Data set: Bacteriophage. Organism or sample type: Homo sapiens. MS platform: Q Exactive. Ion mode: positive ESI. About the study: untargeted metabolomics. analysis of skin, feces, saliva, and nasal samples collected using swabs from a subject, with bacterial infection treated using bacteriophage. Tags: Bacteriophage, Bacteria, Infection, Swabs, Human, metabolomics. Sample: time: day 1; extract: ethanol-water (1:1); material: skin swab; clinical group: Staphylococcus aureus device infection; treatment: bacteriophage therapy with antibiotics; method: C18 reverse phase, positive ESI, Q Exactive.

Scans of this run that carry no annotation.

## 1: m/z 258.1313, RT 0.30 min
258.1314/459
171.0628/999
155.0679/308
104.1070/51

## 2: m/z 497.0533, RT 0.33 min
358.0143/43
334.9961/636
316.9890/999
298.9738/28
274.9770/77
256.9730/68
244.9738/118
237.0281/36
232.9744/55
226.9639/104
219.0181/32
214.9634/439
196.9525/171
189.0064/45
172.9533/67
170.9962/56
158.9967/45
154.9415/44

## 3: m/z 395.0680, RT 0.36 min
305.0348/143
293.0364/148
287.0245/485
275.0256/999
232.9966/121
231.0350/269
213.0242/188
199.0450/340
189.0250/253
187.0452/734
181.0344/269
171.0501/187
169.0346/771
161.0297/161
159.0506/150
145.0343/225
143.0190/140
119.0191/118

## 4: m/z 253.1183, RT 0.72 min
253.1216/999
235.1084/504
166.0864/105
139.0503/423
133.0865/80
131.0702/41
121.0860/71
121.0397/228
120.0806/105
112.0868/52
103.0391/230
97.0648/144
89.0597/180
87.0443/61
73.0652/43
70.0656/116
69.0703/110
60.0450/98

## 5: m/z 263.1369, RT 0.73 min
263.1362/999
245.0701/90
217.0753/146
199.0644/129
164.9198/209
142.9389/68
115.8979/36
87.0441/141

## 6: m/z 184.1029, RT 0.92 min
184.1028/999
166.0860/99
161.0122/125
138.0907/103
138.0544/73
121.0416/58
110.0603/91
98.0601/73
56.9654/89

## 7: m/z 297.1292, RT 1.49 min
281.1354/999
251.1253/755
174.6286/121
122.9616/108
111.1582/91
84.3063/95
54.5309/90
52.6743/77

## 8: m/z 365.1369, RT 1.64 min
365.1359/999
347.1666/372
164.7924/69
57.0366/53

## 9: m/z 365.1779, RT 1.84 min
365.1783/885
347.1682/999
88.9130/48

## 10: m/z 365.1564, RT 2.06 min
365.1550/704
347.1679/999
321.1216/51
315.8929/29
277.0959/72
251.0816/61
244.9712/31
233.0703/75
207.0539/50
92.9110/30
85.9010/32

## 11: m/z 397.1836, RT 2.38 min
379.1738/802
320.1006/782
308.0023/599
120.9120/545
112.0871/700
105.0177/495
91.9901/521
70.0653/999
55.9809/425

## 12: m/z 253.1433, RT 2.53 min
253.1418/999
235.1326/381
217.1226/569
199.1117/193
193.1222/192
189.1274/130
175.1117/139
171.1170/109
161.1326/100
157.1013/98
147.1168/176
139.0754/98
127.0756/104
125.0601/92
121.0649/442
109.0649/167
99.0439/154
81.0700/168

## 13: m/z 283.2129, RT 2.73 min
283.2129/156
112.0869/675
70.0654/999

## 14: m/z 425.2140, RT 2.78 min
407.2039/999
289.2243/288
123.0419/268
112.0869/607
102.1354/293
99.0442/443
84.0105/304
73.0643/308
70.0653/722

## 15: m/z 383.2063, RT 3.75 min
383.2038/999
245.1383/171
227.1283/163
213.1126/189
189.1124/459
175.0964/390
157.0862/162
125.0963/475
111.0805/279
107.0853/258
99.0441/156
97.1013/262
95.0857/161
83.0857/579
81.0701/182
69.0338/172
67.0547/166
55.0548/164

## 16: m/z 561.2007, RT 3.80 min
515.1988/69
399.1123/57
341.0915/176
323.0806/999
313.0961/188
295.0854/430
277.0749/73
215.0229/257
197.0122/558
103.9328/45
90.8804/41
89.0706/44
83.9178/43
83.0496/66

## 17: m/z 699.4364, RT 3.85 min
387.2054/234
369.1953/999
351.1851/108
333.1736/68
287.1166/26
269.1064/74
247.0856/80
229.0751/130
81.0337/22

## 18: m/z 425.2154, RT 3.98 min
425.2097/999
267.1566/108
267.1195/53
211.0946/63
193.0848/45
137.0967/47
135.0799/49
133.1010/52
125.0961/88
123.0804/49
109.1012/71
109.0650/48
99.0443/52
95.0854/78
93.0698/62
85.0651/56
83.0493/47
59.0497/100

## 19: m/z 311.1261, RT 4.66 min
311.1263/977
293.2116/100
275.2019/49
247.2058/27
198.9997/31
180.9897/388
162.9792/112
156.0767/37
152.9948/141
149.0968/22
142.9386/999
121.1010/23
109.1013/27
95.0856/41
81.0701/43
69.0702/25
67.0546/25
57.0704/46

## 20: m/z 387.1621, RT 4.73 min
364.1461/40
359.1408/122
341.1306/999
323.1198/242
305.1108/27
268.2626/22
213.9691/23
208.9638/31
195.9585/24
190.9532/692
189.1120/41
172.9428/716
154.9322/219
136.9213/69
125.0959/52
97.1012/47
83.0854/23
56.9652/80

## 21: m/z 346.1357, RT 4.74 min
341.1307/596
323.1201/138
261.1739/22
243.1635/27
213.9691/32
208.9632/40
195.9583/46
190.9532/999
172.9428/867
154.9322/213
136.9212/69
56.9653/161

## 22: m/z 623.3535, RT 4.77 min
617.1069/27
335.2200/449
311.1263/999
223.2170/25
192.9275/27
142.9387/338
125.0966/33
97.1013/25
92.9129/24

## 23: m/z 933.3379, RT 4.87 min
620.2275/45
619.2255/999
469.0482/375
451.0368/539
389.0914/91
371.0804/496
347.0104/61
345.0638/105
327.0545/181
285.0637/141
267.0542/432
241.0386/56
223.0281/77
215.0225/252
197.0120/535
179.0015/81
149.0598/562
105.0334/106

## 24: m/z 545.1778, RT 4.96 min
545.1825/999
476.6948/153
471.1711/190
329.1751/137
315.0968/258
259.0363/191
179.0694/141
149.0601/193
125.0955/143
95.0855/134
89.0598/281

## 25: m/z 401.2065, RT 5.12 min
401.2065/999
345.1439/160
289.0818/36
271.0706/39

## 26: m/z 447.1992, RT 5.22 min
442.1934/55
437.1871/144
424.1828/31
419.1775/999
401.1669/896
401.1125/29
383.1565/114
365.1420/82
95.0857/39

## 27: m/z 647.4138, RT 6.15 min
585.4085/765
276.9237/491
183.8918/418
133.0859/485
91.9017/468
89.0599/999
79.0048/355

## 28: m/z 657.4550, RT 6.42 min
657.4554/999
309.3076/48
206.2044/50
148.0710/39
104.0655/42
89.0596/125
71.0858/88
59.0496/102
57.0703/63
56.9412/38

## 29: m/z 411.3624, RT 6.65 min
393.3538/616
324.2810/418
201.1637/625
171.1172/456
161.1329/442
159.1170/683
147.1167/495
145.1012/608
135.1169/570
133.1011/661
123.1167/391
121.1013/845
119.0856/536
109.1012/758
107.0855/687
95.0855/999
81.0701/695
69.0702/469

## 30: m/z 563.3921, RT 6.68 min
563.3862/38
395.2412/22
337.2357/50
267.1569/158
266.1498/37
251.1254/203
249.1463/147
208.1065/51
207.1356/999
207.1008/160
165.0887/264
124.0495/215

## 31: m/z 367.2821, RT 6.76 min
367.2824/999
265.2522/119
249.9487/53
140.9198/51
121.1013/48
107.0855/49
107.0432/45
93.9604/45
83.0856/65
81.9369/46
81.0699/59
71.0860/65
57.0703/102

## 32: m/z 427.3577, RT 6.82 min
427.3608/999
409.3458/270
324.3264/203
191.1065/297
173.0961/157
159.1172/154
149.1323/171
137.1326/157
135.1167/196
123.1169/165
121.1010/256
109.1014/354
107.0855/223
95.0857/460
83.0856/197
81.0699/375
69.0703/298
57.0704/155

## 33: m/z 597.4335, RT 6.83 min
597.4343/999
487.1316/43
267.9155/46
155.0894/46
133.0860/71
121.1009/49
97.1015/60
89.0599/126
85.1010/48
83.0857/72
81.0700/77
71.0858/106
69.0700/48
57.0704/88
55.0548/45

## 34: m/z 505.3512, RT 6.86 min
480.1208/50
403.3061/61
225.1098/999
211.0948/233
199.1325/69
197.0785/82
85.1014/42

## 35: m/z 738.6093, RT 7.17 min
145.1223/156
73.0651/999
55.0548/111

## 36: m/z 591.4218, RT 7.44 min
563.4449/105
278.9146/71
267.1570/139
266.1500/73
251.1250/136
247.9843/66
207.1356/999
207.0993/160
195.0996/70
183.1351/69
165.0891/138
165.0565/67
147.8678/62
124.0492/83
57.0704/50

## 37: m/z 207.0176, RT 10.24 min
184.0016/150
165.9910/79
156.9907/64
133.9746/421
116.9719/52
115.9641/999
